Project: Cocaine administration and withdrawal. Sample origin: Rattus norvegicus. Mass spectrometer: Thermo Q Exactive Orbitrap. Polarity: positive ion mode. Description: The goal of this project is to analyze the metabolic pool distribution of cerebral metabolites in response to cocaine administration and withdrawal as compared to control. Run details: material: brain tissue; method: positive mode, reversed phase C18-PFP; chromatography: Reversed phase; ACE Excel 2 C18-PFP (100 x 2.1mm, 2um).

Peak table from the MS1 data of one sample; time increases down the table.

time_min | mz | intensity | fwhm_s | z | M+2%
5.73 | 705.4 | 3.9e4 | 2 | - | -
5.73 | 913.5 | 3.8e4 | 2 | - | -
5.73 | 577.7 | 3.4e4 | 1 | - | -
5.73 | 699.9 | 3.1e4 | 2 | - | -
5.73 | 150.2 | 3.1e4 | 19 | - | -
5.74 | 561.5 | 7.8e4 | 2 | - | -
5.74 | 367.3 | 7.6e4 | 2 | - | -
5.74 | 618.5 | 5.0e4 | 3 | - | -
5.74 | 562.6 | 4.7e4 | 2 | - | -
5.74 | 878.5 | 4.2e4 | 2 | - | -
5.74 | 368.5 | 4.1e4 | 8 | - | -
5.74 | 345.3 | 3.6e4 | 4 | - | -
5.74 | 932.1 | 3.6e4 | 15 | - | -
5.74 | 574.5 | 3.3e4 | 2 | - | -
5.74 | 698.8 | 3.2e4 | 5 | - | -
5.74 | 604.6 | 5.4e4 | 4 | - | -
5.74 | 366.3 | 3.5e4 | 4 | - | -
5.76 | 369.4 | 1.2e5 | 6 | - | -
5.77 | 721.2 | 1.2e5 | 2 | - | -
5.77 | 606.4 | 4.5e4 | 11 | - | -
5.77 | 400.2 | 4.5e4 | 2 | - | -
5.77 | 592.5 | 3.4e4 | 6 | - | -
5.78 | 180.2 | 6.0e4 | 11 | - | -
5.78 | 186.2 | 4.8e4 | 10 | - | -
5.78 | 607.7 | 3.8e4 | 3 | - | -
5.78 | 657.3 | 3.7e4 | 3 | - | -
5.78 | 797.7 | 3.1e4 | 2 | - | -
5.79 | 666.3 | 1.5e5 | 6 | - | -
5.79 | 669.8 | 7.8e4 | 2 | 1 | -
5.79 | 283.2 | 6.2e4 | 2 | - | -
5.79 | 365.3 | 6.0e4 | 2 | - | -
5.79 | 96.1 | 5.2e4 | 3 | - | -
5.79 | 591.3 | 4.6e4 | 5 | - | -
5.79 | 568.4 | 4.4e4 | 2 | - | -
5.79 | 656.4 | 4.2e4 | 3 | - | -
5.79 | 864.8 | 3.6e4 | 8 | - | -
5.79 | 484.3 | 3.3e4 | 6 | - | -
5.79 | 649.6 | 3.3e4 | 10 | - | -
5.79 | 363.3 | 1.3e5 | 2 | 1 | -
5.79 | 334.2 | 1.1e5 | 2 | - | -
5.79 | 315.2 | 9.4e4 | 2 | - | -
5.79 | 191.2 | 3.7e4 | 8 | - | -
5.79 | 314.3 | 3.6e4 | 2 | - | -
5.79 | 317.3 | 3.5e4 | 2 | - | -
5.79 | 865.7 | 3.2e4 | 2 | - | -
5.79 | 716.4 | 3.2e4 | 6 | - | -
5.79 | 766.5 | 3.1e4 | 7 | - | -
5.80 | 668.3 | 5.8e4 | 8 | - | -
5.80 | 665.5 | 4.5e4 | 2 | - | -
5.81 | 332.2 | 9.0e4 | 2 | - | -
5.81 | 798.2 | 4.1e4 | 7 | - | -
5.81 | 462.4 | 1.4e5 | 2 | 1 | -
5.81 | 165.0 | 5.1e4 | 6 | - | -
5.81 | 200.2 | 3.3e4 | 5 | - | -
5.82 | 201.0 | 7.5e4 | 6 | - | -
5.82 | 698.4 | 3.4e4 | 6 | - | -
5.82 | 197.1 | 3.3e4 | 8 | - | -
5.83 | 375.2 | 1.3e5 | 3 | - | -
5.83 | 310.2 | 8.0e4 | 2 | - | -
5.83 | 639.3 | 5.3e4 | 7 | - | -
5.83 | 598.4 | 4.7e4 | 1 | - | -
5.83 | 695.6 | 4.4e4 | 6 | - | -
5.83 | 408.6 | 4.0e4 | 4 | - | -
5.83 | 311.3 | 3.6e4 | 2 | - | -
5.84 | 614.2 | 1.6e5 | 6 | - | -
5.84 | 633.4 | 6.9e4 | 3 | - | -
5.84 | 645.5 | 4.7e4 | 1 | - | -
5.84 | 607.5 | 4.7e4 | 15 | - | -
5.84 | 907.6 | 4.4e4 | 6 | - | -
5.84 | 621.5 | 4.4e4 | 4 | - | -
5.84 | 886.7 | 4.2e4 | 3 | - | -
5.84 | 611.4 | 4.1e4 | 4 | - | -
5.84 | 704.5 | 4.1e4 | 5 | - | -
5.84 | 481.3 | 3.8e4 | 6 | - | -
5.84 | 643.3 | 3.8e4 | 9 | - | -
5.84 | 906.6 | 3.7e4 | 7 | - | -
5.84 | 461.4 | 3.7e4 | 5 | - | -
5.84 | 630.4 | 3.6e4 | 4 | - | -
5.84 | 640.1 | 1.1e5 | 5 | - | -
5.84 | 556.5 | 6.4e4 | 3 | - | -
5.84 | 697.7 | 5.3e4 | 16 | - | -
5.84 | 301.3 | 5.0e4 | 3 | - | -
5.84 | 689.4 | 4.9e4 | 3 | - | -
5.84 | 602.3 | 4.8e4 | 4 | - | -
5.84 | 597.3 | 4.0e4 | 4 | - | -
5.84 | 714.3 | 3.5e4 | 4 | - | -
5.84 | 456.3 | 3.2e4 | 3 | - | -
5.85 | 608.4 | 1.5e5 | 12 | - | -
5.85 | 690.1 | 1.4e5 | 5 | - | -
5.85 | 306.4 | 1.1e5 | 3 | - | -
5.85 | 881.9 | 1.0e5 | 4 | 1 | -
5.85 | 903.9 | 9.3e4 | 9 | - | -
5.85 | 557.0 | 7.1e4 | 2 | - | -
5.85 | 879.7 | 6.4e4 | 5 | - | -
5.85 | 632.4 | 5.9e4 | 3 | - | -
5.85 | 792.6 | 5.0e4 | 3 | - | -
5.85 | 642.2 | 4.2e4 | 5 | - | -
5.85 | 479.4 | 4.1e4 | 4 | - | -
5.85 | 551.4 | 3.7e4 | 3 | - | -
5.85 | 631.4 | 3.4e4 | 4 | - | -
5.85 | 663.6 | 3.4e4 | 7 | - | -
5.85 | 911.5 | 3.2e4 | 6 | - | -
5.85 | 577.4 | 3.1e4 | 8 | - | -
5.85 | 637.5 | 3.0e4 | 3 | - | -
5.86 | 613.7 | 1.1e5 | 3 | - | -
5.86 | 815.7 | 8.3e4 | 2 | 1 | -
5.86 | 906.0 | 5.8e4 | 8 | - | -
5.86 | 698.1 | 5.5e4 | 10 | 1 | -
5.86 | 880.3 | 5.1e4 | 4 | - | -
5.86 | 414.4 | 4.9e4 | 5 | - | -
5.86 | 634.4 | 4.8e4 | 3 | 1 | -
5.86 | 480.3 | 4.6e4 | 5 | - | -
5.86 | 582.3 | 4.5e4 | 4 | - | -
5.86 | 593.5 | 4.2e4 | 4 | - | -
5.86 | 485.4 | 3.6e4 | 3 | - | -
5.86 | 908.7 | 3.6e4 | 7 | - | -
5.86 | 644.3 | 3.5e4 | 4 | - | -
5.86 | 736.6 | 3.5e4 | 4 | 1 | -
5.86 | 794.3 | 3.3e4 | 3 | 1 | -
5.86 | 397.2 | 3.1e4 | 3 | - | -
5.86 | 333.3 | 7.6e4 | 2 | - | -
5.86 | 901.4 | 5.1e4 | 2 | - | -
5.86 | 959.5 | 4.7e4 | 4 | - | -
5.86 | 994.9 | 4.4e4 | 3 | - | -
5.86 | 896.6 | 4.4e4 | 2 | - | -
5.86 | 604.4 | 4.0e4 | 8 | - | -
5.86 | 409.4 | 3.8e4 | 4 | - | -
5.86 | 710.4 | 3.8e4 | 2 | 1 | -
5.87 | 910.6 | 9.2e4 | 2 | - | -
5.87 | 903.3 | 7.5e4 | 3 | - | -
5.87 | 641.1 | 6.6e4 | 7 | - | -
5.87 | 870.5 | 6.6e4 | 2 | 1 | -
5.87 | 703.5 | 6.5e4 | 5 | - | -
5.87 | 931.8 | 6.3e4 | 1 | - | -
5.87 | 934.5 | 6.0e4 | 3 | - | -
5.87 | 688.2 | 5.6e4 | 4 | - | -
5.87 | 976.3 | 4.9e4 | 2 | 1 | -
5.87 | 372.2 | 4.3e4 | 8 | - | -
5.87 | 847.5 | 4.3e4 | 5 | - | -
5.87 | 899.7 | 3.9e4 | 6 | - | -
5.87 | 898.7 | 3.4e4 | 4 | - | -
5.87 | 617.4 | 3.1e4 | 9 | - | -
5.87 | 856.7 | 3.1e4 | 5 | - | -
5.87 | 855.3 | 3.0e4 | 3 | - | -
5.88 | 618.7 | 1.1e5 | 3 | - | -
5.88 | 619.5 | 1.0e5 | 3 | 1 | -
5.88 | 886.0 | 8.2e4 | 3 | - | -
5.88 | 310.4 | 7.4e4 | 2 | - | -
5.88 | 888.6 | 6.4e4 | 8 | - | -
5.88 | 885.4 | 5.8e4 | 13 | - | -
5.88 | 843.5 | 5.5e4 | 2 | - | -
5.88 | 791.5 | 5.4e4 | 7 | - | -
5.88 | 919.4 | 5.4e4 | 4 | - | -
5.88 | 623.3 | 5.4e4 | 3 | - | -
5.88 | 826.7 | 5.1e4 | 3 | - | -
5.88 | 915.3 | 4.8e4 | 2 | - | -
5.88 | 892.2 | 4.6e4 | 6 | - | -
5.88 | 945.0 | 4.5e4 | 3 | - | -
5.88 | 926.7 | 4.4e4 | 2 | 1 | -
5.88 | 799.7 | 4.2e4 | 2 | - | -
5.88 | 751.8 | 4.2e4 | 3 | - | -
5.88 | 942.7 | 3.7e4 | 5 | - | -
5.88 | 939.5 | 3.7e4 | 2 | - | -
5.88 | 900.3 | 3.6e4 | 3 | - | -
5.88 | 965.7 | 3.6e4 | 4 | - | -
5.88 | 879.1 | 3.3e4 | 3 | - | -
5.88 | 962.7 | 3.2e4 | 1 | - | -
5.88 | 875.7 | 3.1e4 | 7 | - | -
5.88 | 305.3 | 1.3e5 | 2 | - | -
5.88 | 283.2 | 9.4e4 | 4 | - | -
5.88 | 884.9 | 7.7e4 | 3 | - | -
5.88 | 603.4 | 7.0e4 | 3 | - | -
5.88 | 618.4 | 6.8e4 | 5 | - | -
5.88 | 586.5 | 6.7e4 | 3 | - | -
5.88 | 890.9 | 6.5e4 | 3 | - | -
5.88 | 622.3 | 5.0e4 | 3 | - | -
5.88 | 599.5 | 4.7e4 | 3 | - | -
5.88 | 877.7 | 4.4e4 | 3 | - | -
5.88 | 327.3 | 3.9e4 | 3 | - | -
5.88 | 743.6 | 3.6e4 | 2 | - | -
5.88 | 733.5 | 3.3e4 | 6 | - | -
5.88 | 696.6 | 3.2e4 | 10 | - | -
5.89 | 413.4 | 1.4e5 | 2 | - | -
5.89 | 391.1 | 1.3e5 | 3 | 1 | -
5.89 | 585.6 | 3.8e4 | 6 | - | -
5.89 | 935.6 | 3.3e4 | 13 | 1 | -
5.90 | 684.9 | 4.1e4 | 3 | - | -
5.90 | 387.3 | 4.0e4 | 9 | - | -
5.90 | 978.0 | 3.9e4 | 3 | - | -
5.91 | 388.0 | 1.3e5 | 2 | 1 | -
5.91 | 371.1 | 1.0e5 | 3 | - | -
5.91 | 393.5 | 7.3e4 | 2 | - | -
5.91 | 697.3 | 3.2e4 | 5 | - | -
5.93 | 404.2 | 7.3e4 | 2 | 1 | -
5.94 | 456.3 | 3.5e4 | 4 | - | -
5.94 | 336.2 | 1.2e5 | 2 | - | -
5.94 | 180.3 | 7.4e4 | 4 | - | -
5.94 | 691.2 | 6.7e4 | 3 | - | -
5.94 | 191.2 | 3.6e4 | 4 | - | -
5.94 | 341.3 | 3.3e4 | 4 | - | -
